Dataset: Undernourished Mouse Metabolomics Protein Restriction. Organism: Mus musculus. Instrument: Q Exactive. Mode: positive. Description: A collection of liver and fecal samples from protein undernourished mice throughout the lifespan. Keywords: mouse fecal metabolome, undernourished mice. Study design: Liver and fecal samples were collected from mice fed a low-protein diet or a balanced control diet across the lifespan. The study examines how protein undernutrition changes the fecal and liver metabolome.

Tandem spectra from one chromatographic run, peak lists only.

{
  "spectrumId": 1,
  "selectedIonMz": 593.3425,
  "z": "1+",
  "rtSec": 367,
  "peaks": [[180.1046,100],[303.1747,60],[124.0776,21],[468.2560,8],[344.1772,6],[138.0934,6],[164.0730,5],[343.1693,5],[136.0777,4],[120.0825,4]]
}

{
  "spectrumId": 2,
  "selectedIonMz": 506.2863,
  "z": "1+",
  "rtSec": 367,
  "peaks": [[355.2680,100],[373.2788,76],[81.0711,12],[213.1668,12],[119.0873,11],[95.0870,10],[145.1034,10],[105.0715,9],[159.1192,9],[107.0871,8],[147.1191,8],[133.1027,8],[93.0713,8],[121.1028,7],[157.1034,6],[109.1029,6],[199.1512,6],[337.2560,5],[161.1348,5],[131.0874,5],[171.1196,5],[185.1355,5],[173.1351,5],[135.1187,5],[143.0879,4],[319.2466,4],[187.1510,4],[67.0553,4],[79.0555,4],[55.0553,4],[175.1501,3],[85.0661,3],[313.2211,3],[247.1731,3],[91.0554,3],[201.1669,3]]
}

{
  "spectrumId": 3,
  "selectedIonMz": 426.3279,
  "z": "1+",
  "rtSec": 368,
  "peaks": [[373.2788,100],[355.2681,96],[119.0874,16],[107.0871,15],[105.0715,14],[145.1034,14],[133.1032,13],[147.1189,12],[213.1667,12],[159.1194,11],[95.0871,10],[93.0712,9],[161.1350,9],[81.0711,8],[337.2580,7],[247.1731,7],[199.1510,7],[131.0878,7],[121.1029,6],[211.1511,6],[173.1352,6],[91.0554,6],[109.1031,5],[185.1352,5],[135.1185,5],[79.0553,5],[157.1038,5],[55.0554,5],[231.1776,5],[261.1888,5],[171.1200,5],[227.1822,4],[245.1566,4],[67.0555,4],[143.0878,4],[259.1736,4]]
}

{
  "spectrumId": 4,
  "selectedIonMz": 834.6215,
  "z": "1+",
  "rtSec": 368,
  "peaks": [[373.2788,100],[355.2681,72],[426.3272,23],[159.1192,10],[391.2891,10],[107.0871,10],[147.1191,9],[145.1035,9],[119.0874,9],[337.2571,8],[105.0714,8],[213.1669,7],[462.2736,7],[133.1033,7],[161.1351,7],[199.1511,6],[81.0710,6],[95.0870,6],[126.0239,5],[93.0714,5],[247.1730,5],[131.0875,5],[319.2463,5],[121.1029,5],[185.1349,5],[261.1882,4],[135.1186,4],[227.1824,4],[157.1033,4],[183.1194,4],[109.1029,4],[374.2834,4],[173.1355,4],[171.1196,3],[209.1358,3],[245.1561,3]]
}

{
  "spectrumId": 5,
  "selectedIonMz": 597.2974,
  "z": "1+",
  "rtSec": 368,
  "peaks": [[180.1046,100],[464.2896,61],[126.0239,24],[181.1080,12],[482.3001,10],[305.1900,10],[201.1668,8],[339.2732,6],[215.1825,6],[208.0669,6],[107.0872,5],[81.0711,5],[133.1031,5],[95.0870,5],[161.1348,5],[138.0930,5],[304.1785,5],[147.1191,4],[83.0868,4],[303.1748,4],[159.1196,4],[93.0713,4],[105.0717,4],[149.1350,4],[109.1026,3],[120.0825,3],[124.0774,3],[145.1035,3],[119.0876,3],[321.2628,3]]
}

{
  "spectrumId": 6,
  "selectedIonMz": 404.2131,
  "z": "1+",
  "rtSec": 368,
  "peaks": [[105.0715,100],[121.0666,40],[93.0713,19],[69.0346,15],[147.0675,6],[129.0565,5],[83.0504,5],[85.0297,4],[267.1263,4],[387.1856,4],[111.0457,4],[91.0556,3]]
}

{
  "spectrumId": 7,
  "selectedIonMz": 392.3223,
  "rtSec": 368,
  "peaks": [[357.2835,100],[356.2714,46],[81.0711,34],[95.0869,29],[107.0871,29],[374.2822,25],[161.1349,24],[147.1191,23],[135.1189,22],[133.1030,22],[93.0712,22],[119.0875,22],[121.1031,22],[159.1189,20],[105.0714,20],[109.1029,17],[355.2692,13],[175.1502,13],[145.1031,12],[67.0553,12],[79.0555,11],[149.1349,11],[91.0556,11],[131.0878,10],[55.0554,10],[215.1816,10],[328.2761,9],[338.2609,8],[69.0709,7],[339.2734,7],[173.1349,7],[160.1227,7],[373.2788,7],[83.0866,7],[163.1508,6],[221.1562,6]]
}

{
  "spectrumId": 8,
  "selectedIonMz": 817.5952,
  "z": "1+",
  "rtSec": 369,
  "peaks": [[373.2787,100],[355.2680,75],[107.0872,15],[159.1193,15],[147.1190,13],[119.0873,12],[145.1034,12],[133.1032,12],[105.0715,12],[95.0870,11],[161.1349,10],[81.0711,10],[213.1670,9],[93.0712,8],[337.2565,8],[121.1029,8],[247.1723,7],[199.1508,7],[131.0874,7],[135.1189,6],[79.0554,6],[109.1028,6],[157.1036,6],[261.1888,6],[211.1514,5],[185.1355,5],[173.1350,5],[91.0556,5],[187.1507,5],[171.1199,4],[55.0552,4],[391.2903,4],[227.1830,4],[101.0614,4],[143.0876,4],[319.2468,4]]
}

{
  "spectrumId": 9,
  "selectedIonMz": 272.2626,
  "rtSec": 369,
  "peaks": [[254.2515,100],[56.0506,13],[224.2404,11],[55.0553,10],[67.0553,10],[69.0710,10],[81.0711,8],[95.0870,6],[83.0867,6],[236.2411,6],[79.0554,5],[57.0710,5],[93.0713,5],[82.0663,4]]
}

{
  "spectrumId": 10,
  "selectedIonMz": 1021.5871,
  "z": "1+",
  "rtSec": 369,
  "peaks": [[462.2742,100],[126.0239,99],[498.2957,92],[337.2570,63],[480.2847,61],[533.3341,60],[516.3058,37],[319.2469,30],[209.1357,28],[227.1462,24],[208.0666,22],[159.1192,18],[199.1514,17],[145.1038,14],[213.1674,14],[613.2925,14],[119.0872,14],[107.0873,13],[157.1036,13],[185.1351,12],[81.0712,12],[143.0876,11],[131.0877,11],[241.1982,10],[161.1350,10],[133.1035,10],[70.0663,10],[147.1187,9],[183.1191,9],[93.0714,9],[171.1196,9],[91.0557,9],[86.0978,9],[95.0871,8],[227.1828,8],[105.0714,8]]
}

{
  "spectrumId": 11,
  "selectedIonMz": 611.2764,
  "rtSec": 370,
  "peaks": [[478.2690,100],[126.0239,72],[514.2910,64],[335.2418,54],[460.2576,43],[496.2804,27],[208.0669,23],[531.3174,19],[227.1467,15],[353.2527,15],[317.2309,14],[235.1517,14],[209.1356,13],[157.1040,13],[253.1625,11],[199.1510,10],[197.1354,9],[183.1201,9],[185.1357,8],[145.1034,8],[169.1038,8],[211.1513,8],[119.0872,8],[159.1195,8],[95.0869,8],[225.1675,7],[143.0878,6],[81.0711,6],[93.0714,6],[223.1514,6],[241.1626,6],[55.0554,5],[171.1192,5],[105.0715,5],[261.1671,5],[109.1030,4]]
}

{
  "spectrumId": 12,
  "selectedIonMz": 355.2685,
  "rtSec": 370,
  "peaks": [[355.2682,100],[105.0716,21],[159.1192,19],[95.0869,18],[81.0711,17],[93.0713,17],[119.0873,17],[145.1032,16],[107.0871,16],[133.1033,15],[161.1350,12],[213.1670,12],[91.0556,12],[121.1031,11],[147.1190,11],[131.0878,11],[185.1354,8],[67.0553,8],[109.1030,8],[117.0716,8],[337.2594,7],[199.1515,7],[79.0554,7],[143.0881,7],[55.0552,6],[173.1353,6],[135.1187,6],[227.1822,6],[319.2462,5],[171.1193,5],[157.1032,5],[69.0709,5],[101.0611,5],[245.1578,4],[187.1504,4],[247.1724,4]]
}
